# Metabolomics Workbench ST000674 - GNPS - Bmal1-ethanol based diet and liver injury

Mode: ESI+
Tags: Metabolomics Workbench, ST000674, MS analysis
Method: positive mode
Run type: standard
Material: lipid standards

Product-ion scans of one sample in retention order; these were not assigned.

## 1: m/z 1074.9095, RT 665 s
[1074.915, 100%]
[1057.889, 10%]
[1039.904, 2%]
[1039.862, 4%]
[1027.840, 40%]
[1009.840, 2%]
[1009.806, 2%]
[997.793, 40%]
[775.569, 1%]
[757.542, 12%]
[505.262, 6%]
[252.982, 2%]

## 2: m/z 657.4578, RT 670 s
[657.462, 57%]
[640.428, 18%]
[622.425, 23%]
[592.378, 55%]
[580.349, 4%]
[580.339, 5%]
[550.302, 4%]
[370.356, 100%]
[369.353, 77%]
[310.046, 23%]
[309.047, 22%]
[281.013, 5%]

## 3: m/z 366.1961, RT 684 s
[366.200, 22%]
[331.953, 5%]
[314.925, 4%]
[296.917, 5%]
[279.093, 100%]
[201.046, 15%]
[88.114, 47%]

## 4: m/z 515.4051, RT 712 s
[455.223, 100%]
[437.214, 50%]
[414.269, 30%]
[413.272, 11%]
[347.225, 4%]
[330.212, 8%]
[329.214, 61%]
[143.017, 47%]
[116.144, 5%]
[115.023, 5%]
[102.130, 5%]
[89.010, 7%]
[88.115, 15%]
[55.018, 9%]

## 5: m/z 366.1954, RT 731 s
[279.094, 100%]
[262.002, 4%]
[201.046, 17%]
[88.113, 44%]

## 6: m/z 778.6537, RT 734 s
[778.660, 76%]
[761.635, 11%]
[760.644, 4%]
[743.623, 100%]
[731.586, 3%]
[725.613, 11%]
[491.345, 4%]
[473.330, 29%]
[461.297, 7%]
[237.042, 4%]
[221.048, 19%]
[193.016, 3%]
[116.144, 8%]

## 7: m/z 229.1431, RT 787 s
[211.134, 9%]
[210.992, 9%]
[188.012, 11%]
[187.991, 58%]
[187.147, 5%]
[170.968, 50%]
[169.967, 33%]
[169.086, 5%]
[168.979, 51%]
[168.931, 5%]
[147.003, 5%]
[128.959, 7%]
[128.952, 7%]
[127.954, 100%]
[95.965, 27%]
[79.055, 5%]
[55.057, 7%]
[54.943, 7%]

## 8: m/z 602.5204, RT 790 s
[585.460, 6%]
[555.275, 3%]
[525.214, 6%]
[417.259, 15%]
[416.255, 10%]
[133.089, 3%]
[88.113, 100%]

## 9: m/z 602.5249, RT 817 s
[602.518, 100%]
[585.442, 3%]
[525.223, 5%]
[417.260, 8%]
[416.260, 5%]
[88.113, 65%]

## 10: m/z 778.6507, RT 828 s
[778.659, 77%]
[761.637, 12%]
[743.622, 100%]
[725.608, 9%]
[713.579, 3%]
[579.540, 3%]
[491.344, 4%]
[489.325, 3%]
[473.330, 32%]
[461.293, 6%]
[237.043, 4%]
[221.048, 19%]
[193.017, 3%]
[116.144, 6%]

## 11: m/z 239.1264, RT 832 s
[197.092, 23%]
[180.978, 67%]
[163.075, 100%]
[160.987, 11%]
[155.053, 5%]
[127.047, 12%]
[110.022, 5%]
[105.034, 52%]
[102.129, 7%]
[88.115, 8%]
[80.950, 23%]
[77.041, 18%]
[59.052, 15%]

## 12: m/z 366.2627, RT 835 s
[366.263, 17%]
[279.094, 100%]
[201.047, 12%]
[88.114, 64%]

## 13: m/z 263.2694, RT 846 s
[263.269, 26%]
[203.113, 23%]
[203.076, 10%]
[203.033, 5%]
[162.008, 5%]
[146.152, 4%]
[143.056, 32%]
[143.035, 4%]
[143.018, 7%]
[142.977, 4%]
[132.139, 100%]
[104.993, 10%]
[101.950, 7%]
[101.009, 16%]
[88.114, 3%]
[86.098, 16%]
[82.999, 12%]

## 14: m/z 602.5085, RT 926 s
[602.516, 100%]
[585.452, 2%]
[555.274, 2%]
[537.253, 5%]
[525.220, 8%]
[417.259, 9%]
[416.261, 2%]
[133.085, 3%]
[88.113, 64%]

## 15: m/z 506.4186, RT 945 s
[506.419, 49%]
[116.144, 100%]
[88.113, 27%]

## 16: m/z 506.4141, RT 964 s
[506.419, 62%]
[489.173, 8%]
[471.208, 6%]
[446.207, 4%]
[116.144, 100%]
[88.114, 27%]

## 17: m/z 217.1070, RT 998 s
[217.105, 90%]
[175.986, 14%]
[158.012, 53%]
[157.019, 26%]
[155.072, 4%]
[116.146, 8%]
[115.963, 4%]
[98.976, 100%]
[97.991, 3%]
[54.990, 6%]

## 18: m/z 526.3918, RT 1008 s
[526.396, 100%]
[509.404, 5%]
[341.180, 31%]
[295.187, 1%]
[295.172, 1%]
[235.115, 1%]
[207.122, 1%]
[191.089, 1%]
[177.113, 2%]
[175.095, 3%]
[133.085, 5%]
[131.074, 2%]
[103.040, 3%]

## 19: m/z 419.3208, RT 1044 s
[419.315, 100%]
[359.098, 10%]
[358.958, 10%]
[340.940, 5%]
[298.939, 3%]
[293.170, 11%]
[275.169, 22%]
[256.998, 11%]
[256.966, 3%]
[239.135, 12%]
[149.023, 85%]
[127.147, 9%]
[89.115, 6%]
[88.111, 14%]
[85.102, 16%]
[71.088, 15%]
[57.077, 4%]

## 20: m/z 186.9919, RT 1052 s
[186.995, 62%]
[169.966, 81%]
[127.955, 46%]
[104.993, 100%]
[85.946, 4%]
[67.938, 4%]

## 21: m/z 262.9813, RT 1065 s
[262.982, 100%]
[244.927, 2%]
[204.942, 2%]
[203.114, 19%]
[203.076, 10%]
[180.978, 5%]
[143.055, 13%]
[143.018, 9%]
[142.976, 3%]
[132.138, 24%]
[105.028, 2%]
[104.993, 44%]
[101.950, 5%]
[101.011, 7%]
[98.979, 2%]
[83.000, 4%]

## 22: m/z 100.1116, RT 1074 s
[100.114, 100%]
[83.088, 81%]
[58.070, 4%]
[55.058, 81%]
[53.043, 2%]

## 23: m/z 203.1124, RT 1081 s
[203.116, 22%]
[143.053, 95%]
[143.020, 35%]
[142.933, 13%]
[128.953, 19%]
[101.008, 74%]
[82.999, 100%]

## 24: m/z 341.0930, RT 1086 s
[341.094, 100%]
[296.955, 5%]
[280.967, 5%]
[229.042, 6%]
[220.940, 1%]
[218.960, 10%]
[214.948, 6%]
[182.070, 2%]
[174.975, 4%]
[166.072, 1%]
[165.070, 3%]
[160.990, 2%]
[158.999, 2%]
[158.904, 15%]
[154.935, 1%]
[152.063, 7%]
[98.974, 4%]

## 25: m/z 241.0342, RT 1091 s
[182.902, 4%]
[181.983, 4%]
[181.057, 4%]
[180.981, 100%]
[159.000, 6%]
[140.004, 12%]
[139.997, 7%]
[98.977, 24%]

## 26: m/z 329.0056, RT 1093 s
[329.009, 67%]
[252.998, 42%]
[251.014, 8%]
[250.995, 10%]
[209.088, 7%]
[183.064, 3%]
[176.989, 12%]
[174.990, 53%]
[98.985, 100%]
[80.971, 8%]

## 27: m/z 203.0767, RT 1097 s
[161.968, 4%]
[161.065, 8%]
[143.055, 69%]
[143.020, 7%]
[128.952, 4%]
[102.957, 4%]
[101.010, 82%]
[83.000, 100%]

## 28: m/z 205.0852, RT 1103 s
[205.084, 5%]
[188.000, 20%]
[170.966, 28%]
[170.960, 9%]
[170.118, 19%]
[169.962, 24%]
[163.065, 9%]
[145.067, 22%]
[145.053, 44%]
[128.953, 8%]
[127.958, 41%]
[103.007, 95%]
[98.974, 7%]
[84.997, 100%]

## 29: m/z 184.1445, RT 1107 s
[184.143, 100%]
[167.113, 18%]
[143.119, 3%]
[143.057, 37%]
[124.076, 12%]
[124.022, 29%]
[101.111, 43%]
[101.012, 53%]
[100.060, 8%]
[84.083, 52%]
[83.000, 69%]
[65.042, 7%]
[59.061, 2%]

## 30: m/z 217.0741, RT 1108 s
[175.986, 18%]
[158.018, 16%]
[158.008, 12%]
[157.019, 42%]
[156.932, 5%]
[155.071, 5%]
[115.959, 4%]
[114.919, 7%]
[98.976, 100%]
[54.993, 4%]

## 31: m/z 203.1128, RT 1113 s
[162.009, 7%]
[161.100, 3%]
[161.068, 10%]
[143.054, 100%]
[143.024, 31%]
[128.956, 9%]
[120.938, 9%]
[115.052, 6%]
[111.000, 6%]
[101.008, 70%]
[82.999, 75%]

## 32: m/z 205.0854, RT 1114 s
[205.082, 27%]
[170.970, 59%]
[169.962, 30%]
[145.056, 41%]
[103.003, 100%]
[84.994, 17%]

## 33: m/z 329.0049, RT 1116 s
[329.007, 92%]
[292.900, 14%]
[253.005, 13%]
[252.994, 10%]
[252.976, 13%]
[251.001, 53%]
[174.995, 42%]
[162.924, 4%]
[98.985, 100%]
[80.979, 10%]

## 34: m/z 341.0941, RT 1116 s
[341.091, 100%]
[296.952, 14%]
[281.019, 6%]
[280.977, 3%]
[280.927, 15%]
[247.060, 1%]
[229.047, 23%]
[221.023, 4%]
[220.938, 6%]
[219.023, 3%]
[218.980, 1%]
[218.926, 5%]
[214.953, 8%]
[194.918, 2%]
[177.005, 1%]
[167.081, 3%]
[165.073, 3%]
[159.003, 6%]
[158.905, 3%]
[154.930, 4%]
[153.066, 2%]
[152.058, 10%]
[151.058, 3%]
[132.924, 1%]
[130.929, 2%]

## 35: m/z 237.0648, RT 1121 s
[219.051, 36%]
[195.919, 5%]
[176.986, 5%]
[159.065, 5%]
[159.032, 36%]
[159.000, 62%]
[99.010, 5%]
[98.976, 100%]

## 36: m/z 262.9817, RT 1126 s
[262.985, 100%]
[218.886, 4%]
[203.124, 8%]
[203.111, 32%]
[203.077, 24%]
[202.951, 1%]
[158.999, 4%]
[143.056, 18%]
[143.022, 14%]
[128.953, 10%]
[104.994, 20%]
[101.951, 3%]
[101.011, 19%]
[98.974, 8%]
[83.002, 12%]

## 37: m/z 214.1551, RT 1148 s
[214.158, 100%]
[197.157, 4%]
[197.132, 100%]
[197.090, 8%]
[172.976, 22%]
[155.084, 39%]
[153.978, 4%]
[140.999, 7%]
[127.089, 22%]
[127.030, 13%]
[113.990, 18%]
[113.951, 15%]
[113.037, 21%]
[85.044, 32%]
[84.090, 8%]
[77.041, 7%]

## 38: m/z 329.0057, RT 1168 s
[329.005, 98%]
[310.880, 4%]
[274.840, 6%]
[269.196, 6%]
[252.995, 28%]
[251.004, 20%]
[250.866, 5%]
[247.003, 9%]
[209.017, 3%]
[180.979, 6%]
[176.988, 24%]
[174.993, 36%]
[162.931, 8%]
[98.985, 100%]

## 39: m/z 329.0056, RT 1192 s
[329.010, 100%]
[252.993, 36%]
[252.855, 4%]
[251.000, 12%]
[176.991, 20%]
[174.992, 28%]
[162.930, 10%]
[98.986, 63%]
[80.978, 5%]

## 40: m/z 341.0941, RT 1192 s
[341.096, 100%]
[296.945, 9%]
[265.065, 6%]
[236.936, 1%]
[236.847, 1%]
[229.033, 7%]
[228.094, 4%]
[228.086, 7%]
[219.056, 3%]
[218.961, 9%]
[194.926, 13%]
[167.088, 6%]
[166.081, 6%]
[159.032, 5%]
[158.999, 3%]
[158.903, 3%]
[132.931, 4%]
[98.975, 6%]
